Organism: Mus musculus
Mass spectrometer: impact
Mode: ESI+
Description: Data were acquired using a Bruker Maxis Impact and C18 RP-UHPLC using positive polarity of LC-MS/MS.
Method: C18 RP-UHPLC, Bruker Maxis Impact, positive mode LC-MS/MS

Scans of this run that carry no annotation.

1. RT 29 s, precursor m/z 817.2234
799.205 14
763.191 22
733.180 39
526.128 36
472.179 40
348.084 37
311.131 17
310.128 100
292.118 20
274.090 18
238.073 42
208.060 18
177.033 21
130.051 13

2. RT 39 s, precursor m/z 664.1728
664.174 30
568.195 12
567.198 30
566.196 100
548.184 9
535.127 14
503.163 6
439.151 8
438.155 14
437.153 74
293.099 25
259.112 8
184.097 6
177.033 12

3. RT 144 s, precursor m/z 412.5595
398.026 5
397.083 4
397.023 17
379.011 10
373.088 4
359.066 10
335.068 7
317.055 4
299.042 4
172.951 4
154.942 9
137.062 4
136.931 4
136.062 100

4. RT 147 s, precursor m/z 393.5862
359.140 12
352.107 3
341.125 10
323.113 3
243.088 22
232.083 7
216.080 6
198.103 3
178.073 6
172.086 6
150.024 3
149.022 17
137.063 6
136.062 100

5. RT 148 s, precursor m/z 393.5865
359.134 8
341.125 11
244.092 5
243.089 14
232.081 7
216.078 5
198.097 3
178.072 8
172.089 6
159.090 3
149.023 23
137.065 11
136.062 100
97.029 5

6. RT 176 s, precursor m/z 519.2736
477.122 8
476.131 27
475.126 100
387.111 11
338.094 13
315.064 6
305.074 10
304.071 53
297.055 6
282.093 6
248.069 6
201.061 10
194.043 10
189.034 7

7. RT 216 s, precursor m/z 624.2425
622.028 100
558.017 4
540.005 10
477.989 4
475.994 2
393.972 2

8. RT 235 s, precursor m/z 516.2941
514.270 27
513.785 43
513.271 91
463.273 46
462.269 100
460.245 23
338.258 37
337.255 86
319.247 38
221.141 23
208.068 30
133.085 48
126.022 57
89.060 28

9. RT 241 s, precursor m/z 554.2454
554.246 100
552.280 2
551.294 1
538.241 2
537.238 6
536.235 16
519.228 4
518.228 6
501.214 2
500.205 1
177.111 1
89.061 2

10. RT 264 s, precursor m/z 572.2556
572.255 47
570.219 32
554.242 30
553.210 9
552.208 26
536.184 9
535.196 19
534.198 66
518.188 14
517.191 23
516.185 100
462.269 24
337.252 20
133.087 16

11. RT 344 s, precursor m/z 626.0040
624.035 23
623.032 100
622.027 15
579.970 3
559.021 4
541.011 11
540.004 4
478.988 3
477.989 3
393.971 2
136.008 2
117.999 3
99.987 8

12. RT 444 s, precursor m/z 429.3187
429.320 100
373.229 3
371.188 2
355.213 4
294.979 2
166.095 5
165.091 45
163.078 2
137.097 4
